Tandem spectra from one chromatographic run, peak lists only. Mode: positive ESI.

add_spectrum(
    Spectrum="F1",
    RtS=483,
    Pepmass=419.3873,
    peaks=[(133.086, 60.0), (151.096, 15.3), (155.180, 12.2), (169.196, 8.6), (177.111, 54.7), (178.116, 13.8), (195.122, 100.0), (196.125, 14.5), (225.259, 12.0), (375.348, 13.6)]
)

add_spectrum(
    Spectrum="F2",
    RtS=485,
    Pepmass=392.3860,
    peaks=[(105.068, 7.6), (107.071, 7.3), (133.087, 29.6), (151.096, 94.1), (152.100, 10.7), (225.254, 10.3), (313.312, 13.6), (353.302, 6.3), (375.347, 100.0), (376.351, 26.2)]
)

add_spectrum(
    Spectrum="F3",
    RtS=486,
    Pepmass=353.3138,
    peaks=[(123.117, 42.9), (139.076, 41.1), (147.083, 39.3), (178.165, 39.3), (294.154, 41.1), (305.671, 41.1), (307.265, 51.8), (331.304, 100.0), (347.109, 44.7), (351.215, 75.0)]
)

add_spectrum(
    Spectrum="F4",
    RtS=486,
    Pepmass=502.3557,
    peaks=[(195.121, 17.3), (405.357, 100.0), (406.362, 34.2), (407.362, 7.3), (422.383, 23.2), (459.323, 26.2), (460.325, 14.4), (465.358, 25.9), (499.374, 12.1), (500.383, 7.3)]
)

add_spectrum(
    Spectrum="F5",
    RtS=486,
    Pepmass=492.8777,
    peaks=[(173.154, 56.5), (214.154, 44.9), (231.195, 58.5), (243.175, 29.9), (481.871, 95.2), (482.369, 67.4), (482.874, 41.5), (484.349, 80.3), (484.854, 55.1), (490.389, 100.0)]
)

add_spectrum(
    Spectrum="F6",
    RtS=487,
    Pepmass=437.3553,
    peaks=[(105.069, 62.5), (157.098, 100.0), (158.108, 79.2), (173.093, 77.1), (173.137, 62.5), (175.149, 89.6), (215.140, 83.3), (220.120, 79.2), (275.180, 85.4), (420.368, 77.1)]
)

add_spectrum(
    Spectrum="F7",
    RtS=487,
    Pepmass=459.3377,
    peaks=[(105.073, 40.0), (112.083, 38.3), (159.080, 36.7), (167.109, 46.7), (219.221, 45.0), (369.338, 36.7), (409.808, 56.6), (427.365, 100.0), (441.268, 40.0), (441.367, 45.0)]
)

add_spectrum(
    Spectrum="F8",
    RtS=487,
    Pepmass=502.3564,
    peaks=[(195.119, 11.6), (209.118, 21.7), (405.355, 100.0), (406.362, 22.1), (459.322, 18.9), (460.330, 11.2), (465.358, 9.8), (483.369, 11.6), (499.364, 18.5), (500.372, 8.6)]
)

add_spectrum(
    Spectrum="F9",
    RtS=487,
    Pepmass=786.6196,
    peaks=[(107.084, 27.4), (123.117, 25.8), (249.176, 23.4), (311.294, 100.0), (312.297, 21.0), (365.156, 23.4), (425.356, 28.2), (447.314, 24.2), (691.515, 20.2), (769.579, 43.5)]
)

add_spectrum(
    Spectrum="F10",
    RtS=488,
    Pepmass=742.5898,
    peaks=[(133.086, 9.5), (243.208, 8.2), (260.237, 22.2), (261.241, 8.9), (311.294, 100.0), (312.297, 31.7), (722.561, 14.3), (723.560, 8.6), (738.542, 8.1), (740.554, 12.0)]
)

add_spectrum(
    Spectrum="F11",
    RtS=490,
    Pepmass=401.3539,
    peaks=[(107.051, 27.1), (133.107, 22.1), (178.965, 20.5), (213.161, 23.8), (263.203, 22.1), (292.273, 28.7), (365.315, 26.2), (381.351, 100.0), (399.307, 39.3), (399.363, 77.1)]
)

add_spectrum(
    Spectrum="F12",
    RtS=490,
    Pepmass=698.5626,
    peaks=[(117.089, 10.5), (161.133, 14.3), (168.107, 10.9), (311.295, 100.0), (312.299, 18.6), (681.513, 34.5), (682.516, 17.4), (683.544, 13.2), (694.979, 14.3), (696.999, 12.8)]
)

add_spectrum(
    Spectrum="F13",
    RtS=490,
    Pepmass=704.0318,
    peaks=[(133.087, 5.2), (163.074, 5.7), (177.111, 7.4), (312.294, 4.9), (313.271, 4.8), (365.136, 100.0), (366.139, 7.4), (697.489, 6.1), (700.541, 6.0), (701.422, 6.0)]
)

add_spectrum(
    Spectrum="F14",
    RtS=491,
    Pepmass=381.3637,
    peaks=[(93.070, 45.6), (119.086, 78.5), (125.129, 53.2), (133.101, 45.6), (145.102, 100.0), (147.116, 76.0), (159.117, 65.8), (173.133, 51.9), (261.259, 72.2), (275.271, 51.9)]
)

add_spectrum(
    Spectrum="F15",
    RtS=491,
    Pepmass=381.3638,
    peaks=[(105.070, 39.1), (133.102, 71.1), (145.101, 100.0), (157.101, 28.2), (159.117, 65.0), (173.131, 37.6), (199.151, 30.8), (233.227, 28.2), (255.213, 30.5), (261.257, 51.9)]
)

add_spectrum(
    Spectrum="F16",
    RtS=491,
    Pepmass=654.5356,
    peaks=[(133.084, 10.1), (221.134, 7.4), (311.294, 100.0), (312.296, 16.1), (337.104, 18.2), (338.107, 8.3), (637.485, 9.6), (638.488, 9.5), (651.443, 18.2), (652.444, 6.6)]
)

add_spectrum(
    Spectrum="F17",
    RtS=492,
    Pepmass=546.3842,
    peaks=[(155.100, 9.3), (239.150, 13.3), (253.140, 8.1), (449.384, 100.0), (450.389, 21.7), (451.389, 7.8), (466.407, 47.0), (467.417, 27.1), (512.394, 10.2), (543.376, 8.1)]
)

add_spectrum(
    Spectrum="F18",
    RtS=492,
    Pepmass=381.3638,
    peaks=[(131.085, 43.8), (133.101, 47.2), (145.101, 40.8), (147.117, 49.8), (151.147, 29.4), (159.117, 100.0), (173.132, 32.8), (187.148, 49.8), (261.260, 47.7), (275.271, 38.7)]
)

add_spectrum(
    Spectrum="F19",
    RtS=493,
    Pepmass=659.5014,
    peaks=[(133.086, 100.0), (177.113, 54.7), (313.269, 89.1), (467.372, 85.9), (468.373, 65.6), (573.292, 53.1), (607.496, 50.0), (651.470, 54.7), (651.967, 60.9), (656.478, 51.6)]
)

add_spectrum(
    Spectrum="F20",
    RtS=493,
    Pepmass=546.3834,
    peaks=[(133.088, 10.2), (199.136, 12.5), (211.244, 8.6), (239.149, 14.1), (299.290, 11.2), (449.382, 100.0), (450.390, 32.3), (466.411, 54.4), (467.414, 15.6), (471.358, 7.6)]
)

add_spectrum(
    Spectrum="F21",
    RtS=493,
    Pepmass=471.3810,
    peaks=[(126.071, 33.3), (163.108, 34.8), (175.142, 31.9), (193.118, 33.3), (221.198, 31.9), (284.171, 33.3), (362.216, 36.2), (468.417, 59.4), (469.373, 42.0), (469.429, 100.0)]
)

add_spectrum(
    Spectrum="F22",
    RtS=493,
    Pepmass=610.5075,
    peaks=[(127.077, 8.2), (311.295, 100.0), (312.295, 21.4), (425.337, 9.1), (471.362, 23.5), (487.342, 9.4), (593.458, 25.5), (594.455, 14.4), (595.474, 9.4), (608.420, 10.9)]
)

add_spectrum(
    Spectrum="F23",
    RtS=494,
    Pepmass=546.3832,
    peaks=[(133.087, 8.3), (177.105, 10.5), (239.145, 12.8), (311.291, 13.4), (449.386, 100.0), (450.387, 29.4), (451.395, 17.9), (466.412, 40.9), (467.415, 38.0), (471.489, 9.3)]
)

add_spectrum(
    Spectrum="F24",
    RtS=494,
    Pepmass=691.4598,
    peaks=[(125.096, 58.4), (209.080, 74.2), (227.129, 57.4), (397.221, 80.2), (415.231, 52.5), (471.364, 100.0), (472.363, 75.2), (483.365, 80.2), (607.487, 50.5), (689.460, 60.4)]
)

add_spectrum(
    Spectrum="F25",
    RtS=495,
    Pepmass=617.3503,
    peaks=[(133.084, 30.5), (221.138, 34.8), (497.384, 40.3), (513.381, 25.9), (537.376, 26.7), (606.938, 64.8), (607.443, 36.0), (607.941, 31.3), (609.922, 36.9), (615.454, 100.0)]
)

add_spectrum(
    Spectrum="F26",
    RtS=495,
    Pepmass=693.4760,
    peaks=[(107.084, 15.8), (125.096, 15.8), (211.093, 14.1), (227.130, 17.1), (398.226, 22.2), (471.370, 26.9), (472.361, 13.7), (690.491, 17.5), (691.438, 100.0), (691.514, 19.2)]
)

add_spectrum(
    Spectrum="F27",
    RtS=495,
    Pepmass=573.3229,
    peaks=[(142.936, 21.5), (219.096, 16.5), (385.358, 16.5), (449.311, 18.4), (453.351, 19.0), (493.405, 36.1), (494.413, 34.8), (542.367, 16.5), (570.317, 16.5), (571.419, 100.0)]
)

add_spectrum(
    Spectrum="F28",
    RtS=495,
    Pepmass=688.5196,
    peaks=[(125.096, 33.3), (227.126, 100.0), (228.131, 18.5), (397.222, 86.5), (398.226, 28.4), (415.229, 95.3), (416.238, 27.3), (483.367, 62.4), (653.462, 91.0), (654.468, 21.5)]
)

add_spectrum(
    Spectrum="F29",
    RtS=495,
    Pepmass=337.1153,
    peaks=[(137.093, 15.4), (139.109, 13.6), (151.094, 15.4), (171.134, 13.6), (205.196, 11.8), (261.142, 13.6), (267.165, 11.2), (273.205, 11.2), (298.311, 100.0), (324.268, 11.2)]
)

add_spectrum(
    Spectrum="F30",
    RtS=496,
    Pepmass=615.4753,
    peaks=[(133.084, 64.0), (149.130, 54.0), (178.120, 86.0), (337.104, 70.0), (421.249, 72.0), (497.384, 88.0), (596.543, 58.0), (606.935, 58.0), (607.442, 100.0), (612.483, 56.0)]
)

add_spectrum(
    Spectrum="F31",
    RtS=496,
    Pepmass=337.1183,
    peaks=[(123.119, 4.5), (150.066, 4.1), (162.101, 4.7), (163.151, 4.3), (298.310, 100.0), (299.314, 20.1), (309.314, 3.3), (322.074, 4.1), (335.217, 3.7)]
)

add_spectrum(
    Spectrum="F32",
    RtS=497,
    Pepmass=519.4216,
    peaks=[(115.111, 14.2), (173.153, 36.3), (233.173, 15.0), (243.177, 19.1), (510.893, 100.0), (511.392, 51.0), (511.895, 28.8), (513.371, 39.3), (513.874, 29.6), (514.368, 15.7)]
)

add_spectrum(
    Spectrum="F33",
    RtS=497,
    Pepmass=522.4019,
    peaks=[(214.157, 25.9), (231.194, 25.9), (510.891, 100.0), (511.391, 83.8), (511.897, 60.4), (513.368, 80.2), (513.868, 41.6), (514.376, 38.1), (519.406, 91.4), (519.902, 65.5)]
)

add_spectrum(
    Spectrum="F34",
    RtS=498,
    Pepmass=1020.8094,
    peaks=[(115.108, 100.0), (173.155, 58.2), (175.132, 69.6), (231.196, 83.5), (253.149, 36.7), (347.278, 48.1), (463.335, 39.2), (1003.755, 72.2), (1017.575, 39.2), (1018.680, 50.6)]
)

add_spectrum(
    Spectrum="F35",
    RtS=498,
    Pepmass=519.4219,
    peaks=[(173.152, 41.1), (214.155, 13.1), (231.194, 14.8), (298.739, 19.7), (510.890, 100.0), (511.391, 46.9), (511.893, 25.9), (513.368, 40.0), (513.873, 21.4), (514.372, 13.9)]
)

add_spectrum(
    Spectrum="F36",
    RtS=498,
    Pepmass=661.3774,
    peaks=[(142.939, 21.4), (195.059, 17.9), (239.089, 23.3), (265.102, 21.8), (317.244, 16.0), (541.408, 100.0), (542.413, 64.1), (581.400, 21.8), (657.437, 18.3), (659.439, 17.6)]
)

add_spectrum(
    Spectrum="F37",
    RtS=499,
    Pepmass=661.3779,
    peaks=[(142.937, 35.7), (195.059, 28.1), (239.084, 22.8), (265.103, 20.2), (369.222, 20.2), (537.378, 20.5), (541.407, 100.0), (542.410, 58.9), (581.407, 22.4), (625.472, 23.6)]
)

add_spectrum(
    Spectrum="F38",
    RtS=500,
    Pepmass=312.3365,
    peaks=[(105.030, 64.8), (107.088, 38.0), (118.967, 60.6), (139.982, 36.6), (141.129, 38.0), (149.059, 100.0), (150.137, 35.2), (181.110, 33.8), (265.051, 33.8), (288.021, 36.6)]
)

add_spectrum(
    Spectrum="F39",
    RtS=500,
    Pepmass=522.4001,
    peaks=[(214.154, 37.9), (231.192, 27.1), (243.176, 41.3), (289.239, 32.3), (510.891, 100.0), (511.394, 69.9), (513.369, 75.4), (513.867, 32.0), (519.405, 36.1), (519.906, 59.1)]
)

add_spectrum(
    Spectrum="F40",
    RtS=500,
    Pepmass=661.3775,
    peaks=[(227.128, 31.2), (245.141, 83.4), (313.274, 45.3), (369.225, 45.8), (387.235, 100.0), (455.375, 40.5), (483.365, 64.0), (541.404, 85.9), (625.468, 72.1), (627.476, 27.1)]
)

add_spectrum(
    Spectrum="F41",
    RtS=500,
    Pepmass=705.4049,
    peaks=[(239.087, 9.2), (287.144, 9.5), (365.137, 100.0), (366.140, 21.8), (405.299, 9.9), (585.433, 65.3), (586.433, 28.4), (603.454, 10.6), (605.447, 19.4), (662.426, 7.8)]
)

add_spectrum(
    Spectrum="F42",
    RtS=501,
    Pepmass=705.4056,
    peaks=[(142.941, 13.1), (239.084, 16.4), (365.136, 100.0), (366.136, 28.4), (585.436, 93.1), (586.436, 30.5), (587.443, 13.3), (603.440, 12.9), (605.452, 9.5), (703.479, 9.8)]
)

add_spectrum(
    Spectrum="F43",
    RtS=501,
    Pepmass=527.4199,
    peaks=[(133.083, 54.9), (177.111, 26.3), (229.144, 24.1), (493.391, 65.4), (518.887, 100.0), (519.391, 72.9), (521.370, 27.1), (524.855, 57.9), (525.368, 30.1), (525.422, 29.3)]
)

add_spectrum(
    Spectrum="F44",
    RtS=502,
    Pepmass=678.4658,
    peaks=[(133.085, 9.2), (337.104, 43.9), (338.107, 15.7), (365.135, 80.8), (366.140, 22.2), (581.471, 10.6), (598.489, 100.0), (599.493, 49.9), (600.499, 20.1), (603.447, 40.4)]
)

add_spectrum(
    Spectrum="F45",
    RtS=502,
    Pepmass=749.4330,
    peaks=[(115.113, 33.3), (173.154, 23.8), (231.193, 24.8), (232.194, 25.3), (269.720, 33.3), (629.461, 100.0), (630.462, 65.8), (647.457, 25.7), (648.470, 43.8), (649.478, 31.0)]
)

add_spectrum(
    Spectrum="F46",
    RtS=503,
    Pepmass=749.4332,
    peaks=[(173.155, 34.7), (298.728, 19.5), (330.235, 18.7), (629.460, 100.0), (630.461, 47.9), (647.477, 24.1), (648.476, 34.3), (743.568, 32.3), (744.075, 19.1), (747.557, 19.5)]
)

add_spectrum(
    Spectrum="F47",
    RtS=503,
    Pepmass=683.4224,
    peaks=[(279.199, 6.3), (337.105, 8.6), (365.138, 16.0), (366.135, 25.1), (603.443, 100.0), (604.445, 31.9), (605.455, 10.9), (649.467, 8.4), (651.476, 6.6), (680.469, 9.1)]
)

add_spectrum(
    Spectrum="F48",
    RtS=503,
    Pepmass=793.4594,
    peaks=[(119.087, 12.7), (283.082, 12.2), (503.883, 12.7), (629.453, 13.6), (673.487, 100.0), (674.488, 52.7), (691.485, 12.2), (692.495, 42.9), (693.503, 15.6), (791.588, 32.7)]
)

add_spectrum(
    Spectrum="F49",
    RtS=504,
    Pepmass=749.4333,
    peaks=[(173.153, 52.3), (231.191, 20.8), (233.170, 23.4), (283.112, 20.8), (289.232, 15.3), (629.457, 100.0), (630.460, 26.6), (647.473, 16.9), (648.468, 48.7), (649.476, 35.1)]
)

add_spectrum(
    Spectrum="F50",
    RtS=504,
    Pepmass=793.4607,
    peaks=[(283.110, 22.7), (295.219, 23.4), (585.445, 25.3), (673.487, 100.0), (674.492, 39.0), (675.493, 33.8), (692.504, 83.1), (693.502, 22.1), (713.546, 24.0), (791.561, 22.7)]
)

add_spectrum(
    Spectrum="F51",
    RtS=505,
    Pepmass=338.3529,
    peaks=[(111.116, 21.3), (123.116, 19.9), (135.117, 19.5), (142.124, 16.7), (149.132, 25.8), (170.153, 18.1), (247.240, 19.9), (268.263, 19.9), (303.304, 27.2), (321.316, 100.0)]
)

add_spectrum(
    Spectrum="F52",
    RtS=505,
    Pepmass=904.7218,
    peaks=[(117.088, 53.5), (118.084, 51.2), (133.086, 55.8), (165.087, 58.2), (184.073, 58.2), (353.333, 69.8), (673.495, 100.0), (837.461, 62.8), (887.657, 74.4), (902.641, 90.7)]
)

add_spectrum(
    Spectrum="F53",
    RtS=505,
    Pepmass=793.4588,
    peaks=[(107.014, 15.3), (365.132, 24.9), (381.123, 21.0), (673.489, 100.0), (674.484, 64.4), (675.488, 23.6), (691.499, 24.9), (692.502, 37.6), (693.500, 26.1), (790.524, 17.8)]
)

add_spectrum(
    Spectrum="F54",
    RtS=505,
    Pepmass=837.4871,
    peaks=[(115.115, 21.3), (233.190, 20.5), (337.106, 27.6), (638.167, 22.8), (717.512, 100.0), (718.520, 58.3), (736.531, 25.2), (737.529, 33.1), (749.405, 33.9), (797.437, 22.8)]
)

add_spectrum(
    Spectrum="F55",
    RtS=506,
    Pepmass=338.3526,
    peaks=[(95.085, 22.8), (111.117, 32.0), (121.100, 30.5), (128.105, 30.5), (170.153, 31.0), (240.232, 36.1), (251.234, 29.4), (254.245, 24.4), (303.303, 46.2), (321.315, 100.0)]
)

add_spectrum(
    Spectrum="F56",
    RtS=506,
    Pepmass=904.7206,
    peaks=[(92.062, 49.0), (133.085, 56.6), (267.188, 49.0), (478.313, 45.3), (578.386, 51.0), (631.430, 45.3), (697.366, 52.8), (837.456, 71.7), (887.683, 100.0), (901.706, 67.9)]
)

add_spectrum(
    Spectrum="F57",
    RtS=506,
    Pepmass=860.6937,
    peaks=[(283.159, 39.6), (489.347, 48.3), (519.373, 69.0), (623.432, 39.6), (779.548, 60.4), (805.560, 39.6), (843.642, 100.0), (844.661, 46.5), (857.567, 46.5), (858.659, 43.1)]
)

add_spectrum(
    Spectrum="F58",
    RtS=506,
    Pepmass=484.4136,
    peaks=[(99.044, 12.6), (101.060, 8.9), (105.070, 7.3), (119.089, 7.6), (133.098, 16.4), (175.113, 10.6), (193.124, 37.4), (211.132, 100.0), (212.136, 18.8), (213.142, 7.6)]
)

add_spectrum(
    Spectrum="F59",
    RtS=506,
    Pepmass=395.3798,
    peaks=[(105.069, 45.8), (117.069, 54.7), (119.085, 44.9), (123.115, 52.3), (131.085, 57.0), (145.101, 100.0), (147.118, 50.5), (159.118, 100.0), (241.193, 56.1), (275.272, 47.7)]
)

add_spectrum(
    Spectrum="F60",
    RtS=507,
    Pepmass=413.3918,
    peaks=[(133.101, 12.0), (145.103, 12.4), (147.117, 11.2), (159.116, 12.6), (161.132, 13.4), (301.142, 17.6), (353.317, 14.3), (395.367, 100.0), (396.371, 32.5), (411.360, 38.4)]
)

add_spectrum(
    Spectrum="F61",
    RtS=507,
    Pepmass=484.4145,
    peaks=[(99.042, 11.2), (101.063, 9.0), (105.072, 13.4), (109.101, 8.4), (141.112, 17.4), (175.114, 11.8), (193.121, 43.7), (194.134, 9.5), (211.134, 100.0), (212.136, 16.5)]
)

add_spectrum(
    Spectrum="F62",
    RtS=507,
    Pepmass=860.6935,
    peaks=[(149.094, 61.9), (221.138, 88.0), (249.107, 61.9), (413.265, 80.9), (415.243, 57.1), (489.352, 78.5), (592.369, 83.3), (803.547, 59.5), (843.639, 100.0), (857.648, 88.0)]
)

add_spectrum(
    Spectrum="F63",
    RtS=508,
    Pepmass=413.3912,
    peaks=[(109.101, 10.6), (133.099, 9.1), (159.116, 20.7), (161.131, 8.1), (177.127, 13.1), (191.142, 11.2), (261.260, 9.2), (395.368, 100.0), (396.371, 13.5), (411.361, 46.8)]
)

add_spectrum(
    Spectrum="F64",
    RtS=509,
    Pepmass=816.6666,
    peaks=[(133.086, 47.5), (227.203, 49.5), (248.201, 26.3), (398.242, 24.2), (405.320, 24.2), (413.284, 29.3), (477.356, 42.4), (799.611, 100.0), (800.611, 50.5), (814.622, 57.6)]
)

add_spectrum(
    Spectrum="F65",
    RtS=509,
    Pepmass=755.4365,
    peaks=[(115.113, 3.6), (233.174, 7.7), (239.096, 3.7), (270.222, 3.7), (299.240, 4.0), (365.135, 100.0), (366.138, 30.0), (367.140, 6.6), (417.299, 3.7), (752.077, 5.1)]
)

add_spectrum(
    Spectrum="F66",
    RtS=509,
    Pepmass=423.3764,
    peaks=[(107.085, 25.3), (109.100, 38.7), (219.175, 25.3), (231.171, 23.1), (245.226, 30.2), (285.254, 22.2), (313.246, 28.0), (327.269, 100.0), (328.270, 27.1), (339.269, 35.1)]
)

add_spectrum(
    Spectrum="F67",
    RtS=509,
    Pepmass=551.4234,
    peaks=[(173.154, 40.5), (231.195, 34.5), (539.915, 49.5), (540.416, 89.4), (540.915, 32.2), (542.394, 40.3), (543.395, 32.0), (548.421, 60.9), (548.926, 100.0), (549.426, 31.0)]
)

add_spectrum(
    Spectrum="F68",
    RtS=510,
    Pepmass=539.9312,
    peaks=[(115.111, 100.0), (117.091, 43.7), (173.154, 81.5), (233.169, 58.0), (269.720, 63.9), (270.224, 54.6), (298.740, 52.1), (299.240, 42.9), (347.278, 50.4), (538.428, 42.9)]
)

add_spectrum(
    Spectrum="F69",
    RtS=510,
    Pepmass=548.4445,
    peaks=[(115.112, 24.9), (117.091, 11.8), (173.154, 35.5), (231.194, 11.4), (327.759, 14.6), (539.913, 100.0), (540.411, 49.6), (540.915, 18.7), (542.391, 27.8), (542.892, 11.8)]
)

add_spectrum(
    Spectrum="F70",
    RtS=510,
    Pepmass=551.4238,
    peaks=[(115.111, 22.0), (173.154, 30.1), (539.912, 45.5), (540.413, 92.5), (540.914, 46.6), (542.391, 37.1), (542.892, 33.8), (548.426, 73.8), (548.929, 100.0), (549.433, 34.6)]
)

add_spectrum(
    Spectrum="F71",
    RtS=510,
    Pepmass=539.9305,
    peaks=[(115.113, 64.5), (173.153, 100.0), (231.195, 58.6), (233.177, 53.3), (269.720, 41.4), (270.220, 52.7), (289.235, 33.7), (298.744, 71.0), (301.215, 30.2), (405.321, 29.0)]
)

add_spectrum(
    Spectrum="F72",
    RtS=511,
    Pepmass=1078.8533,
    peaks=[(115.111, 65.1), (117.092, 74.1), (173.154, 100.0), (191.140, 28.1), (231.195, 42.7), (337.110, 29.2), (774.340, 27.0), (813.978, 28.1), (911.579, 28.1), (1061.793, 64.0)]
)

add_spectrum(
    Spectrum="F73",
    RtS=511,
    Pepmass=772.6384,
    peaks=[(133.086, 50.0), (205.128, 50.0), (227.197, 94.6), (283.262, 91.1), (337.098, 55.4), (365.134, 100.0), (755.581, 55.4), (756.586, 48.2), (769.498, 60.7), (770.594, 82.1)]
)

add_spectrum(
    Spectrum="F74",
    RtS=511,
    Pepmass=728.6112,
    peaks=[(133.087, 24.2), (179.116, 14.7), (297.317, 18.2), (337.107, 35.9), (338.102, 18.2), (397.243, 16.2), (454.242, 15.7), (459.282, 17.2), (711.558, 100.0), (712.569, 49.5)]
)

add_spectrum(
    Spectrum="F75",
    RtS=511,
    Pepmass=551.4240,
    peaks=[(115.111, 30.3), (173.152, 62.1), (539.913, 69.0), (540.416, 96.2), (540.918, 37.5), (542.391, 81.8), (542.892, 39.3), (548.426, 87.4), (548.927, 100.0), (549.429, 52.5)]
)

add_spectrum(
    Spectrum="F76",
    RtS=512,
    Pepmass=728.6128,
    peaks=[(133.084, 26.2), (135.114, 25.4), (283.155, 24.6), (337.099, 43.6), (338.105, 30.9), (453.246, 38.9), (623.510, 27.8), (691.480, 25.4), (711.560, 100.0), (712.560, 27.0)]
)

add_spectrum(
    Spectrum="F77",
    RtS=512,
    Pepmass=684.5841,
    peaks=[(101.060, 10.8), (133.086, 22.1), (177.111, 15.3), (265.162, 13.0), (309.191, 10.5), (341.337, 12.5), (342.340, 10.1), (415.246, 12.2), (667.537, 100.0), (668.544, 27.1)]
)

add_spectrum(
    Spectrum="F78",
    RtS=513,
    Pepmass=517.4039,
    peaks=[(159.048, 57.5), (227.204, 100.0), (245.190, 77.5), (261.146, 75.0), (265.164, 65.0), (341.300, 55.0), (383.790, 60.0), (481.287, 55.0), (515.345, 87.5), (515.375, 80.0)]
)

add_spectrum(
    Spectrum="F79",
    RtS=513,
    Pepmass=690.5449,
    peaks=[(113.133, 71.4), (120.087, 68.6), (173.103, 74.3), (313.303, 80.0), (333.411, 80.0), (344.797, 68.6), (642.503, 68.6), (673.531, 68.6), (687.478, 85.7), (687.566, 100.0)]
)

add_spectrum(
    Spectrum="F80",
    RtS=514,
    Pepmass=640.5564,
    peaks=[(133.086, 15.7), (177.109, 17.0), (221.137, 10.9), (265.164, 15.7), (342.350, 9.8), (371.228, 18.0), (385.368, 11.9), (623.508, 100.0), (624.510, 49.1), (625.516, 14.9)]
)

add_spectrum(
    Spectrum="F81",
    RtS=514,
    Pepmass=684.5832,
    peaks=[(95.083, 30.3), (108.084, 31.5), (206.057, 29.2), (221.134, 32.6), (337.101, 31.5), (383.203, 37.1), (401.213, 34.8), (667.539, 86.5), (668.540, 100.0), (681.571, 29.2)]
)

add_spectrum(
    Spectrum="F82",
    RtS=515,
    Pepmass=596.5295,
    peaks=[(123.117, 9.0), (133.086, 21.5), (177.114, 9.8), (269.246, 9.0), (327.203, 14.4), (341.341, 10.9), (385.370, 9.0), (579.481, 100.0), (580.485, 51.1), (581.482, 17.9)]
)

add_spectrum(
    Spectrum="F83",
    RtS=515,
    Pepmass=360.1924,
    peaks=[(91.052, 2.1), (105.034, 36.2), (106.037, 5.4), (123.114, 2.1), (137.130, 2.1), (163.076, 100.0), (164.079, 12.3), (165.084, 5.1), (307.757, 2.1)]
)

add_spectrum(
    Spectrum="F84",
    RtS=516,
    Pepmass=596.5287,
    peaks=[(133.085, 22.4), (177.112, 15.2), (221.137, 8.2), (283.172, 5.3), (327.201, 23.8), (341.339, 14.5), (342.347, 5.9), (579.483, 100.0), (580.485, 38.1), (581.492, 6.8)]
)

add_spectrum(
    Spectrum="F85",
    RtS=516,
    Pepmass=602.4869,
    peaks=[(133.015, 56.1), (209.131, 65.9), (219.978, 56.1), (261.107, 53.7), (287.168, 58.5), (365.134, 100.0), (413.357, 58.5), (429.367, 53.7), (504.312, 53.7), (600.455, 70.7)]
)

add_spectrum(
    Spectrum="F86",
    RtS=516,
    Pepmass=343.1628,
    peaks=[(105.033, 46.0), (106.035, 5.1), (154.989, 7.7), (163.076, 100.0), (164.072, 8.8), (165.080, 4.7), (278.316, 10.9), (340.345, 7.7), (340.389, 8.8), (341.402, 6.9)]
)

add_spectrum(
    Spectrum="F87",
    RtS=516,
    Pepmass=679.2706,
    peaks=[(117.090, 4.8), (123.046, 4.7), (205.119, 4.7), (227.200, 9.9), (337.107, 42.9), (338.108, 21.3), (365.135, 100.0), (366.138, 32.5), (677.453, 8.6), (677.491, 5.6)]
)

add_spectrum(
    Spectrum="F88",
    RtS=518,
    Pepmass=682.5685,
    peaks=[(185.132, 10.3), (227.202, 18.2), (337.104, 84.7), (338.110, 16.7), (365.135, 100.0), (366.139, 29.2), (665.521, 11.0), (673.397, 10.7), (679.474, 11.4), (680.547, 10.7)]
)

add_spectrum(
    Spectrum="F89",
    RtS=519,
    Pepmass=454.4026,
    peaks=[(115.060, 8.0), (119.087, 10.2), (123.123, 7.2), (179.110, 9.4), (196.132, 12.4), (210.146, 12.1), (241.163, 8.3), (319.293, 8.5), (436.378, 100.0), (437.377, 33.3)]
)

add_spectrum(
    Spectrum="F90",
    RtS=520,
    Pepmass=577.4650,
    peaks=[(117.093, 32.5), (173.155, 44.0), (214.152, 18.4), (231.196, 18.0), (338.104, 15.2), (568.935, 100.0), (569.433, 85.9), (571.413, 38.3), (571.914, 24.5), (574.480, 20.6)]
)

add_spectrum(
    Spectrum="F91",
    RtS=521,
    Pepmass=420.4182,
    peaks=[(113.093, 6.9), (133.086, 21.7), (151.097, 77.3), (152.101, 18.7), (171.138, 9.1), (297.309, 7.6), (342.336, 12.8), (403.379, 100.0), (404.378, 26.1), (405.378, 7.6)]
)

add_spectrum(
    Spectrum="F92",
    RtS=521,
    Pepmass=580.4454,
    peaks=[(115.112, 13.4), (173.153, 26.8), (568.937, 45.9), (569.436, 41.4), (569.938, 17.7), (571.408, 33.3), (571.917, 14.4), (577.449, 76.0), (577.949, 100.0), (578.449, 50.5)]
)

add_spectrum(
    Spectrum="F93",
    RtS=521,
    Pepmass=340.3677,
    peaks=[(99.077, 15.3), (105.033, 51.5), (131.068, 14.7), (134.999, 13.5), (135.082, 13.5), (162.973, 12.9), (163.073, 87.8), (286.232, 14.1), (303.313, 13.5), (338.107, 100.0)]
)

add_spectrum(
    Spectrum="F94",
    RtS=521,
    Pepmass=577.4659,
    peaks=[(115.111, 15.6), (173.153, 24.5), (231.197, 13.7), (233.175, 11.6), (298.741, 12.3), (568.933, 100.0), (569.433, 96.2), (569.936, 20.2), (571.409, 28.5), (571.916, 13.2)]
)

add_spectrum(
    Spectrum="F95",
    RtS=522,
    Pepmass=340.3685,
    peaks=[(105.031, 22.6), (126.097, 8.8), (133.102, 8.0), (148.958, 10.9), (163.075, 100.0), (181.155, 8.8), (245.041, 9.2), (270.317, 8.4), (305.150, 11.7), (338.107, 60.7)]
)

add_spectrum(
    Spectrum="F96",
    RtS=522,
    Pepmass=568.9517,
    peaks=[(115.112, 18.3), (117.089, 21.0), (173.153, 100.0), (175.130, 21.8), (231.197, 22.6), (233.174, 25.3), (269.720, 55.6), (298.739, 24.5), (327.759, 20.6), (356.779, 19.8)]
)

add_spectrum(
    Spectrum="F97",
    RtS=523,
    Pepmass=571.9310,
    peaks=[(173.153, 65.7), (214.153, 25.4), (231.198, 37.7), (269.719, 47.0), (272.197, 42.5), (289.238, 28.7), (330.239, 25.8), (568.936, 66.8), (569.437, 100.0), (569.937, 65.3)]
)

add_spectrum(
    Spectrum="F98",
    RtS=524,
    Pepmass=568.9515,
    peaks=[(115.111, 43.3), (117.091, 40.1), (173.153, 100.0), (214.156, 28.7), (231.195, 65.5), (269.718, 43.0), (270.222, 23.8), (272.196, 20.8), (299.242, 20.8), (552.497, 26.1)]
)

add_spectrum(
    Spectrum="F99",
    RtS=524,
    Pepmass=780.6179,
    peaks=[(115.109, 32.0), (117.093, 30.9), (173.154, 29.7), (233.177, 39.4), (256.161, 19.4), (299.732, 22.3), (365.136, 100.0), (366.137, 19.4), (762.580, 25.1), (777.650, 36.0)]
)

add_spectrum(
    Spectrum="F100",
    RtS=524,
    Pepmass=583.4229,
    peaks=[(173.119, 8.5), (173.154, 22.7), (231.196, 8.1), (571.409, 22.6), (571.915, 15.6), (572.413, 15.5), (579.926, 46.6), (580.424, 100.0), (580.926, 61.5), (581.430, 28.1)]
)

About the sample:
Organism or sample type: Homo sapiens
Mass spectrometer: maXis
Material: skin swab
Data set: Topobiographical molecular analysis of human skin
